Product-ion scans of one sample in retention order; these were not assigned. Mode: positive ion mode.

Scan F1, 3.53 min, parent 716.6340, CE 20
- [59.0500,999]
- [117.0914,599]
- [101.0601,433]
- [175.1328,277]
- [233.1742,229]
- [133.0860,214]
- [177.1122,149]
- [87.0448,142]
- [89.0604,128]
- [57.0345,123]
- [124.0810,102]
- [146.0936,96]
- [131.0887,96]
- [115.0754,89]
- [168.1060,83]
- [210.8078,74]
- [102.0681,73]
- [190.1196,70]
- [177.0903,67]
- [291.2163,63]
- [101.0968,60]
- [99.0809,57]
- [73.0292,57]
- [358.7942,53]
- [157.1227,47]
- [175.1191,46]
- [131.0709,46]
- [87.0630,45]
- [183.2118,45]
- [199.1240,44]
- [189.1106,44]
- [499.1190,43]
- [309.2275,42]
- [162.8651,36]

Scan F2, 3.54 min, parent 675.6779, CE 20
- [59.0501,999]
- [117.0913,563]
- [71.0568,550]
- [175.1329,346]
- [233.1741,230]
- [115.0755,127]
- [57.0343,102]
- [71.0608,92]
- [124.0809,82]
- [133.0861,79]
- [87.0449,79]
- [89.0602,74]
- [190.1205,74]
- [101.0966,72]
- [146.0937,71]
- [175.1158,69]
- [118.0952,65]
- [73.0292,60]
- [168.1070,59]
- [102.0685,56]
- [131.0888,55]
- [157.1232,52]
- [99.0811,50]
- [176.1369,49]
- [309.2280,46]
- [87.0630,44]
- [349.2569,41]
- [493.5004,39]
- [232.9086,39]
- [291.2142,38]
- [199.1246,36]
- [338.6652,36]
- [205.0208,36]
- [320.3582,31]

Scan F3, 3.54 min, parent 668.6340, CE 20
- [59.0500,999]
- [117.0913,439]
- [199.1336,415]
- [133.0860,351]
- [175.1324,315]
- [369.3002,282]
- [233.1752,246]
- [177.1124,220]
- [409.3283,183]
- [563.5037,181]
- [89.0603,179]
- [115.0758,176]
- [468.7592,171]
- [518.3400,141]
- [57.9633,133]
- [92.0386,124]

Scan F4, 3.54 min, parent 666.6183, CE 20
- [59.0501,999]
- [117.0913,753]
- [175.1330,312]
- [233.1750,179]
- [115.0758,164]
- [222.8792,104]
- [89.0603,103]
- [57.0344,102]
- [177.1125,85]
- [133.0862,84]
- [124.0808,79]
- [87.0448,74]
- [307.8596,72]
- [73.0292,69]
- [306.8531,66]
- [146.0944,65]
- [60.0534,58]
- [531.1257,58]
- [168.1074,58]
- [101.0965,58]
- [190.1191,58]
- [349.2571,56]
- [73.0655,51]
- [118.0949,48]
- [232.8834,47]
- [251.1546,45]

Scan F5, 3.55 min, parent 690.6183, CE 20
- [59.0500,999]
- [117.0913,582]
- [233.1748,280]
- [175.1330,272]
- [168.1067,197]
- [57.0344,168]
- [87.0448,163]
- [124.0811,134]
- [115.0756,129]
- [153.1015,115]
- [102.0681,113]
- [89.0604,90]
- [73.0292,88]
- [146.0937,85]
- [212.1333,82]
- [133.0861,81]
- [101.0965,79]
- [177.1125,79]
- [131.0885,79]
- [221.1387,73]
- [190.1197,69]
- [108.0860,63]
- [171.1379,60]
- [175.1157,51]
- [99.0809,49]
- [118.0943,49]
- [197.1279,47]
- [349.2604,43]
- [87.0626,41]
- [234.1771,41]
- [291.2162,38]
- [157.1212,36]
- [241.1532,35]
- [129.0915,32]
- [661.9821,32]
- [160.1098,31]

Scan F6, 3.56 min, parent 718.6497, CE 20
- [184.0727,999]
- [59.0501,921]
- [117.0915,525]
- [301.7539,283]
- [709.6382,269]
- [133.0861,251]
- [188.1187,228]
- [73.0292,227]
- [89.0603,220]
- [151.1417,219]
- [168.1065,207]
- [51.0073,201]

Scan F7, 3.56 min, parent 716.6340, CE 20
- [59.0501,999]
- [117.0913,631]
- [101.0602,528]
- [175.1330,335]
- [233.1751,295]
- [133.0857,205]
- [87.0448,147]
- [101.0966,145]
- [177.1120,143]
- [102.0679,135]
- [115.0757,120]
- [190.1199,109]
- [210.8068,103]
- [89.0605,98]
- [168.1070,90]
- [57.0344,84]
- [131.0884,83]
- [146.0943,80]
- [177.0904,80]
- [124.0810,71]
- [73.0657,70]
- [199.1270,70]
- [73.0293,70]
- [99.0807,68]
- [160.1095,62]
- [175.1174,59]
- [72.9220,58]
- [195.0572,57]
- [153.1019,56]
- [395.8670,54]
- [125.8488,53]
- [58.0673,49]
- [57.0078,47]

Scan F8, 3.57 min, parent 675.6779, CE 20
- [59.0500,999]
- [117.0913,733]
- [175.1325,439]
- [233.1746,299]
- [57.0345,172]
- [115.0759,170]
- [146.0936,109]
- [108.0861,102]
- [101.0966,102]
- [87.0448,97]
- [99.0808,79]
- [118.0949,76]
- [89.0604,72]
- [168.1067,68]
- [175.1169,56]
- [291.2176,54]
- [109.0759,53]
- [80.0554,53]
- [102.0679,51]
- [176.1360,51]
- [177.1114,50]
- [349.2573,48]
- [157.1219,42]
- [190.1196,42]
- [626.6581,38]
- [164.8444,36]
- [159.1379,36]
- [533.9944,35]
- [255.1558,35]
- [141.0937,34]
- [221.1389,34]
- [96.9221,33]
- [379.3298,32]
- [153.1016,30]

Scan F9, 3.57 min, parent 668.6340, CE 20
- [71.0570,999]
- [59.0499,391]
- [117.0913,245]
- [71.0610,151]
- [369.2981,141]
- [199.1332,134]
- [233.1748,126]
- [115.0758,125]
- [175.1328,109]
- [133.0865,107]
- [409.3323,95]
- [87.0448,93]
- [87.1058,73]
- [57.0344,72]
- [395.3207,70]
- [89.0605,69]
- [168.1061,66]
- [264.1212,61]
- [309.1411,59]
- [177.2142,53]

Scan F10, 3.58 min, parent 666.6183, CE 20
- [59.0500,999]
- [117.0914,787]
- [175.1328,309]
- [233.1749,242]
- [531.1273,161]
- [222.8798,156]
- [115.0758,101]
- [57.0344,97]
- [101.0968,94]
- [306.8509,91]
- [133.0863,84]
- [99.0809,83]
- [87.0447,76]
- [89.0604,68]
- [73.0293,61]
- [102.0683,59]
- [119.0860,57]
- [599.1221,52]
- [87.0626,49]
- [232.7521,47]
- [409.6527,46]
- [254.7973,45]
- [66.0841,41]

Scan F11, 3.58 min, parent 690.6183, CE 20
- [59.0500,999]
- [117.0913,669]
- [175.1330,269]
- [233.1746,247]
- [168.1067,181]
- [177.1119,160]
- [115.0756,149]
- [57.0344,128]
- [109.0757,117]
- [146.0935,110]
- [212.1329,107]
- [124.0807,98]
- [133.0861,93]
- [153.1017,92]
- [89.0603,92]
- [131.0883,82]
- [102.0680,80]
- [221.1382,79]
- [87.0447,77]
- [108.0858,69]
- [101.0965,68]
- [73.0288,68]
- [190.1203,60]
- [99.0810,60]
- [291.2156,58]
- [171.1378,54]
- [87.0628,53]
- [270.1750,50]
- [173.1171,48]
- [80.0551,44]
- [176.1367,42]
- [241.1534,42]
- [175.1183,42]
- [60.0532,35]
- [186.1272,33]
- [349.2606,33]

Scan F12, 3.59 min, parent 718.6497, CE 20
- [184.0732,999]
- [59.0501,810]
- [117.0916,329]
- [177.1117,219]
- [89.0606,218]
- [133.0856,204]
- [334.8698,178]
- [248.7927,157]
- [58.8973,155]
- [107.0746,146]

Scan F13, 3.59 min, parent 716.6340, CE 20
- [59.0500,999]
- [117.0912,719]
- [101.0600,555]
- [175.1331,382]
- [233.1745,268]
- [115.0758,198]
- [87.0448,184]
- [133.0856,182]
- [89.0603,168]
- [146.0934,155]
- [57.0344,137]
- [168.1073,132]
- [101.0965,126]
- [177.1132,119]
- [358.7947,112]
- [73.0292,106]
- [222.8788,105]
- [124.0812,89]
- [243.1538,83]
- [177.0914,80]
- [68.0733,77]
- [131.0887,76]
- [700.8879,76]
- [219.1413,74]
- [109.0757,73]
- [689.0241,65]
- [125.0007,60]
- [87.0629,59]

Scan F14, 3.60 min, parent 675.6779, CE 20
- [59.0500,999]
- [117.0914,674]
- [175.1328,395]
- [233.1749,282]
- [115.0757,209]
- [57.0343,151]
- [99.0811,107]
- [87.0448,103]
- [133.0861,94]
- [131.0887,86]
- [101.0965,68]
- [190.1196,67]
- [157.1224,64]
- [80.0553,60]
- [89.0604,58]
- [108.0862,58]
- [124.0814,56]
- [146.0941,52]
- [177.1128,51]
- [118.0951,48]
- [349.2595,45]
- [291.2177,41]
- [334.8189,41]
- [195.1489,39]
- [176.1376,34]
- [73.0297,34]
- [102.0679,33]
- [483.3527,32]
- [250.1052,31]
- [159.8096,30]
- [168.1070,30]
- [153.1020,30]
- [204.7850,28]
- [124.0685,27]
- [94.0325,25]

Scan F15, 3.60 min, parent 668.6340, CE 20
- [59.0500,999]
- [117.0913,523]
- [133.0862,352]
- [175.1329,334]
- [199.1323,290]
- [115.0755,246]
- [177.1121,228]
- [215.1283,208]
- [57.0344,193]
- [542.0692,190]
- [637.5775,188]
- [73.0289,184]
- [183.1869,167]
- [255.0864,158]
- [181.2113,150]
- [59.0076,148]

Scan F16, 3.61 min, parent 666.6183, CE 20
- [59.0500,999]
- [71.0589,750]
- [117.0913,652]
- [175.1325,420]
- [233.1753,214]
- [71.0541,208]
- [222.8793,169]
- [531.1266,136]
- [57.0345,118]
- [115.0757,112]
- [168.1077,99]
- [89.0603,96]
- [118.0948,90]
- [124.0810,85]
- [175.1182,84]
- [87.0446,75]
- [99.0809,73]
- [176.1362,69]
- [307.8567,66]
- [146.0924,65]
- [157.1214,65]
- [101.0967,65]
- [133.0860,61]
- [60.0536,58]
- [74.0547,56]
- [108.0864,56]
- [131.0876,52]
- [119.0857,50]

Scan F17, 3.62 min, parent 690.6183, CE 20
- [59.0500,999]
- [117.0913,679]
- [175.1330,335]
- [233.1753,253]
- [168.1068,215]
- [57.0344,184]
- [87.0444,151]
- [115.0755,135]
- [177.1120,125]
- [124.0810,120]
- [146.0938,116]
- [133.0858,113]
- [101.0964,100]
- [153.1019,100]
- [221.1382,95]
- [175.1153,88]
- [291.2165,84]
- [171.1378,74]
- [73.0293,71]
- [102.0680,64]
- [157.1216,61]
- [89.0602,57]
- [131.0887,52]
- [224.8223,52]
- [109.0758,51]
- [108.0860,50]
- [226.1490,50]
- [118.0946,49]
- [99.0816,49]
- [190.1194,49]
- [212.1328,44]
- [60.0534,43]
- [199.1255,34]
- [129.0916,34]
- [151.0890,33]
- [401.3959,33]

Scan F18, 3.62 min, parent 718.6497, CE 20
- [184.0736,999]
- [59.0500,823]
- [117.0911,470]
- [133.0859,350]
- [87.0449,291]
- [360.7897,283]
- [89.0598,279]
- [444.4527,249]
- [582.4254,225]
- [277.8078,223]
- [115.0760,219]
- [120.0428,193]
- [73.0293,182]
- [176.9280,176]
- [57.0346,175]

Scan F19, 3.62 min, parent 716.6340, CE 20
- [59.0500,999]
- [117.0913,608]
- [101.0602,447]
- [175.1329,314]
- [89.0605,246]
- [177.1121,200]
- [233.1742,180]
- [57.0344,169]
- [133.0860,166]
- [146.0939,157]
- [115.0756,138]
- [87.0446,108]
- [190.1195,101]
- [73.0293,86]
- [358.7932,86]
- [175.1164,83]
- [99.0808,80]
- [131.0885,80]
- [102.0679,78]
- [108.0860,67]
- [221.1386,65]
- [511.3974,63]
- [168.1074,62]
- [291.2163,59]
- [159.1018,57]
- [101.0972,55]
- [222.8780,55]
- [199.1252,54]
- [153.1012,53]
- [80.0550,51]
- [107.8883,50]
- [490.1659,50]
- [124.0806,48]
- [195.8572,47]
- [199.2007,44]

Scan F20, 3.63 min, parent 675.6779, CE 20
- [59.0500,999]
- [117.0914,670]
- [175.1329,372]
- [233.1747,225]
- [115.0758,207]
- [57.0344,154]
- [99.0808,100]
- [157.1221,89]
- [101.0966,87]
- [87.0448,81]
- [291.2163,71]
- [175.1148,68]
- [146.0940,61]
- [124.0807,55]
- [137.1064,54]
- [108.0862,54]
- [118.0946,53]
- [349.2610,45]
- [166.1278,43]
- [131.0883,41]
- [176.1370,40]
- [73.0292,38]
- [133.0865,36]
- [89.0600,31]
- [262.9461,30]
- [177.1131,30]
- [153.1015,29]
- [407.3015,27]
- [102.0679,27]
- [190.1203,27]
- [231.1575,26]
- [180.8935,26]
- [200.8031,25]
- [60.0536,23]
- [241.8305,22]
- [304.3256,21]

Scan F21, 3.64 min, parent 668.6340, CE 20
- [59.0500,999]
- [117.0911,642]
- [89.0601,387]
- [175.1325,343]
- [233.1756,341]
- [199.1323,332]
- [215.1276,223]
- [133.0852,208]
- [227.2008,206]
- [229.9057,166]
- [337.2755,162]
- [99.0813,149]

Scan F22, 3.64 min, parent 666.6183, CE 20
- [59.0500,999]
- [117.0913,641]
- [175.1324,329]
- [233.1743,192]
- [222.8791,158]
- [115.0758,147]
- [87.0446,111]
- [57.0344,110]
- [133.0858,96]
- [80.0554,90]
- [307.8560,89]
- [175.1182,69]
- [89.0603,63]
- [306.8514,61]
- [153.1018,58]
- [184.0740,58]
- [291.2166,58]
- [168.1063,55]
- [177.1121,55]
- [119.0860,55]
- [176.1360,54]
- [101.0966,54]
- [237.1638,51]
- [221.1385,50]
- [212.1339,46]
- [99.0816,44]
- [190.1197,42]
- [204.1545,40]
- [124.0807,40]
- [73.0655,40]
- [142.0331,35]

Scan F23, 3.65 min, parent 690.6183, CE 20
- [59.0500,999]
- [117.0914,638]
- [175.1329,340]
- [233.1752,266]
- [168.1069,209]
- [57.0344,168]
- [87.0443,155]
- [146.0937,130]
- [102.0682,125]
- [124.0810,119]
- [89.0604,106]
- [115.0757,102]
- [131.0889,101]
- [73.0293,99]
- [99.0808,98]
- [133.0861,97]
- [177.1119,91]
- [190.1197,90]
- [101.0966,90]
- [291.2165,70]
- [221.1389,67]
- [108.0860,62]
- [153.1018,61]
- [157.1218,60]
- [171.1384,59]
- [175.1162,58]
- [407.2992,52]
- [182.1230,50]
- [349.2588,49]
- [212.1334,45]
- [186.1285,43]
- [80.0551,42]
- [60.0535,42]
- [339.9361,41]
- [328.2036,40]
- [173.1168,38]

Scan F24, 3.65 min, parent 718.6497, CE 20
- [184.0738,999]
- [59.0500,601]
- [117.0913,413]
- [360.7915,205]
- [384.2247,179]
- [177.1107,177]
- [651.3173,177]
- [87.0446,173]
- [106.9599,138]

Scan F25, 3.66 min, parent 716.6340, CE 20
- [59.0500,999]
- [117.0914,673]
- [101.0602,395]
- [175.1327,393]
- [233.1756,274]
- [133.0857,224]
- [89.0604,204]
- [177.1118,124]
- [115.0756,124]
- [57.0343,121]
- [102.0679,118]
- [131.0882,108]
- [175.1171,95]
- [168.1067,93]
- [101.0967,91]
- [87.0446,91]
- [358.7909,80]
- [73.0292,79]
- [146.0935,79]
- [190.1201,72]
- [124.0810,66]
- [87.0628,61]
- [99.0808,60]
- [291.2169,60]
- [116.0839,60]
- [108.0865,57]
- [153.1017,56]
- [222.8791,54]
- [157.1216,46]
- [217.1440,46]
- [109.9070,45]
- [511.3972,44]
- [234.1458,43]
- [80.0549,42]
- [270.7553,39]
- [73.0655,39]

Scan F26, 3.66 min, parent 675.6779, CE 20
- [59.0501,999]
- [117.0913,611]
- [175.1330,330]
- [115.0758,228]
- [233.1749,225]
- [57.0344,153]
- [87.0447,114]
- [108.0862,100]
- [157.1226,75]
- [101.0968,74]
- [99.0811,67]
- [291.2169,62]
- [133.0862,61]
- [166.1280,56]
- [131.0888,44]
- [137.1066,42]
- [204.1537,40]
- [176.1366,40]
- [89.0603,39]
- [60.0535,38]
- [334.8196,38]
- [349.2588,37]
- [180.8949,37]
- [177.1125,36]
- [146.0941,36]
- [251.1851,30]
- [234.1786,29]
- [159.1376,26]
- [124.0806,26]
- [407.3018,25]
- [97.0652,25]
- [118.0947,25]
- [173.1174,24]
- [459.0880,24]
- [224.1684,23]
- [309.2270,23]

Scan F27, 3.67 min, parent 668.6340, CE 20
- [59.0500,999]
- [117.0914,658]
- [175.1328,346]
- [115.0756,278]
- [233.1754,258]
- [199.1326,249]
- [89.0604,234]
- [395.3159,227]
- [87.0448,202]
- [215.1289,200]
- [133.0862,191]
- [224.8767,190]
- [615.4984,178]
- [227.2004,177]
- [563.5007,170]
- [369.2992,158]
- [57.0344,148]
- [283.2615,145]
- [73.0293,138]
- [254.8558,134]

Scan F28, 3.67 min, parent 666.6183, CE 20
- [59.0500,999]
- [117.0913,653]
- [175.1328,327]
- [233.1748,186]
- [222.8798,174]
- [115.0756,141]
- [291.2169,122]
- [57.0343,116]
- [118.0948,89]
- [87.0446,85]
- [307.8575,85]
- [168.1062,77]
- [99.0808,76]
- [89.0605,75]
- [133.0855,68]
- [119.0858,66]
- [73.0656,63]
- [124.0813,63]
- [166.1270,61]
- [234.1781,58]
- [146.0939,57]
- [407.3008,57]
- [177.1130,56]
- [133.0646,54]
- [592.1192,54]
- [306.8509,51]
- [221.1388,51]
- [131.0891,45]
- [67.9018,43]

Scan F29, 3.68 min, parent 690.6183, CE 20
- [59.0500,999]
- [117.0913,643]
- [71.0588,457]
- [175.1328,401]
- [233.1746,282]
- [115.0762,180]
- [57.0344,164]
- [87.0449,149]
- [133.0862,120]
- [177.1123,113]
- [89.0604,112]
- [71.0539,112]
- [146.0937,110]
- [212.1329,108]
- [153.1017,102]
- [168.1070,101]
- [124.0812,98]
- [101.0966,86]
- [109.0760,78]
- [221.1380,75]
- [73.0292,75]
- [99.0811,63]
- [175.1175,59]
- [131.0888,57]
- [190.1196,56]
- [171.1382,50]
- [199.1254,49]
- [157.1219,47]
- [118.0946,45]
- [173.1176,44]
- [60.0535,43]
- [197.1276,43]
- [291.2167,42]
- [102.0681,38]
- [166.1279,38]
- [137.1069,36]

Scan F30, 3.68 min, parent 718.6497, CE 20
- [184.0735,999]
- [59.0501,789]
- [117.0912,476]
- [133.0859,280]
- [360.7942,276]
- [175.1324,269]
- [406.4284,243]
- [439.8489,238]
- [87.0451,226]
- [565.4791,214]
- [72.9708,213]
- [82.9223,196]
- [274.2025,183]
- [58.0664,159]

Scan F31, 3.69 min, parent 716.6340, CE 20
- [59.0500,999]
- [117.0914,557]
- [175.1326,291]
- [101.0601,259]
- [233.1741,219]
- [133.0857,145]
- [190.1200,140]
- [57.0344,124]
- [115.0758,118]
- [87.0446,101]
- [146.0936,99]
- [131.0883,97]
- [89.0603,86]
- [124.0806,84]
- [102.0682,76]
- [199.1254,73]
- [197.1278,71]
- [177.1125,66]
- [109.0757,64]
- [291.2162,62]
- [101.0965,61]
- [168.1072,58]
- [157.1217,58]
- [160.1097,54]
- [175.1163,52]
- [358.7955,50]
- [153.1012,45]
- [124.8450,44]
- [73.0292,39]
- [137.1066,39]
- [108.0859,38]
- [219.1414,35]
- [222.8781,35]
- [712.2162,35]
- [248.1622,34]
- [173.1169,34]

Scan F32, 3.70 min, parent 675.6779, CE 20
- [59.0500,999]
- [117.0913,580]
- [175.1327,357]
- [233.1746,255]
- [115.0757,212]
- [57.0344,133]
- [87.0447,109]
- [101.0969,109]
- [108.0861,95]
- [99.0808,91]
- [291.2170,72]
- [157.1227,64]
- [137.1069,47]
- [131.0888,45]
- [146.0941,44]
- [176.1367,44]
- [166.1275,39]
- [124.0810,38]
- [60.0535,35]
- [407.3002,35]
- [204.1539,34]
- [81.0707,33]
- [159.1384,32]
- [118.0949,32]
- [102.0682,30]
- [168.1069,28]
- [133.0855,26]
- [173.1171,24]
- [367.2702,24]
- [195.1477,24]
- [73.0293,23]
- [97.0652,23]
- [253.1904,22]
- [349.2580,21]

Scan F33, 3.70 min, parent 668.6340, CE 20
- [59.0500,999]
- [117.0914,749]
- [199.1335,503]
- [133.0859,279]
- [57.0345,269]
- [175.1332,260]
- [89.0602,255]
- [87.0446,251]
- [115.0756,215]
- [283.2615,201]
- [233.1732,199]
- [177.1131,146]
- [395.3170,145]
- [69.0874,124]
- [224.8753,110]

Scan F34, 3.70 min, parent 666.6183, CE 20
- [59.0500,999]
- [117.0913,559]
- [175.1330,324]
- [233.1760,223]
- [57.0345,149]
- [115.0759,123]
- [119.0857,117]
- [222.8790,115]
- [177.1120,102]
- [102.0679,100]
- [101.0964,96]
- [87.0449,92]
- [133.0864,85]
- [176.1367,83]
- [89.0603,81]
- [153.1014,75]
- [124.0810,73]
- [118.0947,69]
- [307.8565,68]
- [168.1070,62]
- [212.1344,62]
- [182.1230,56]
- [60.0534,55]
- [291.2165,53]
- [204.0704,50]
- [99.0815,47]
- [147.9984,44]
- [377.3484,44]
- [553.3354,44]
- [509.9298,43]
- [279.2310,41]
- [63.0075,41]
- [52.0543,37]
- [126.9131,37]

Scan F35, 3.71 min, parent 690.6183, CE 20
- [59.0500,999]
- [117.0914,654]
- [175.1330,304]
- [233.1747,250]
- [57.0345,190]
- [115.0760,169]
- [87.0448,106]
- [146.0936,104]
- [101.0965,98]
- [168.1070,95]
- [133.0855,88]
- [177.1126,86]
- [89.0603,77]
- [109.0759,73]
- [291.2157,70]
- [124.0806,67]
- [171.1382,64]
- [99.0808,61]
- [137.1068,59]
- [157.1222,58]
- [166.1272,53]
- [108.0862,46]
- [131.0885,45]
- [153.1021,43]
- [204.1546,42]
- [184.0735,42]
- [189.1315,42]
- [221.1384,39]
- [102.0681,39]
- [212.1328,39]
- [407.3019,39]
- [176.1361,35]
- [197.1269,34]
- [155.0991,34]
- [143.8263,33]
- [73.0293,32]

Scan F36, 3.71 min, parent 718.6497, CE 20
- [71.0582,999]
- [184.0736,311]
- [59.0500,310]
- [71.0614,153]
- [117.0911,146]
- [233.1752,82]
- [467.6552,75]
- [640.5869,70]
- [58.9269,68]
- [231.7399,68]
- [177.1118,63]
- [89.0599,63]
- [592.1964,61]
- [83.9551,60]
- [460.9375,60]
- [229.2397,56]
- [115.0763,54]
- [452.1973,54]

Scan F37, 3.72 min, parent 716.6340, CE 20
- [59.0500,999]
- [117.0914,653]
- [175.1329,347]
- [101.0603,297]
- [233.1747,193]
- [190.1202,149]
- [124.0810,148]
- [115.0757,147]
- [89.0604,146]
- [133.0861,121]
- [57.0344,112]
- [146.0941,102]
- [199.1259,102]
- [87.0448,96]
- [131.0887,91]
- [102.0681,88]
- [101.0965,87]
- [177.1121,81]
- [153.1017,71]
- [175.1164,68]
- [87.0627,65]
- [99.0810,57]
- [157.1223,52]
- [60.0533,51]
- [173.1176,46]
- [190.8009,45]
- [109.0762,44]
- [510.9006,43]
- [168.1066,42]
- [73.0292,42]
- [80.0549,38]
- [161.1173,37]
- [358.7932,36]
- [118.0946,32]
- [291.2179,32]
- [264.8704,31]

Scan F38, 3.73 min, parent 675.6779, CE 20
- [59.0500,999]
- [117.0913,675]
- [175.1329,387]
- [233.1749,233]
- [115.0757,213]
- [57.0344,171]
- [99.0811,96]
- [87.0447,95]
- [108.0862,94]
- [291.2173,92]
- [101.0965,92]
- [157.1228,62]
- [349.2600,61]
- [118.0947,39]
- [166.1276,38]
- [251.1851,38]
- [173.1173,35]
- [176.1363,33]
- [195.1483,31]
- [407.3022,31]
- [133.0861,28]
- [204.1542,27]
- [146.0938,27]
- [159.1385,26]
- [124.0809,26]
- [81.0707,25]
- [262.1968,24]
- [153.1014,23]
- [89.0604,23]
- [367.2728,22]
- [224.1696,22]
- [131.0883,22]
- [234.1787,21]
- [102.0679,21]
- [190.1186,20]

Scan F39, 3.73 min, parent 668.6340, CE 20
- [59.0501,999]
- [117.0909,619]
- [233.1742,391]
- [115.0759,361]
- [175.1332,350]
- [87.0449,303]
- [89.0603,285]
- [57.0343,275]
- [227.2000,204]
- [199.1324,182]
- [177.1125,176]
- [133.0864,175]
- [215.1286,160]
- [157.1227,133]
- [369.2999,129]
- [376.3443,117]
- [624.6691,117]
- [70.0469,108]
- [193.1729,104]
- [81.0703,99]
- [99.0813,87]
- [258.2545,85]

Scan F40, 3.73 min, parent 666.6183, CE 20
- [59.0501,999]
- [117.0915,572]
- [175.1329,268]
- [233.1745,188]
- [115.0756,131]
- [99.0809,103]
- [57.0344,91]
- [119.0859,82]
- [89.0603,80]
- [87.0446,76]
- [177.1121,70]
- [101.0967,67]
- [631.4935,66]
- [133.0862,61]
- [131.0888,60]
- [222.8791,60]
- [307.8567,58]
- [102.0681,52]
- [176.1362,50]
- [118.0942,46]
- [124.0810,45]
- [291.2171,45]
- [51.9346,42]
- [73.0656,39]
- [321.9022,38]
- [234.1792,38]
- [80.0555,38]
- [109.0765,36]

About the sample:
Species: Homo sapiens
Instrument: Thermo Q Exactive Plus Orbitrap
Study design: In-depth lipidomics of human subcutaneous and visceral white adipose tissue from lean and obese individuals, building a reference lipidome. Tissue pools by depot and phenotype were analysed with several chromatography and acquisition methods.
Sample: clinical group: obese; material: adipose tissue; depot location: Visceral
Study: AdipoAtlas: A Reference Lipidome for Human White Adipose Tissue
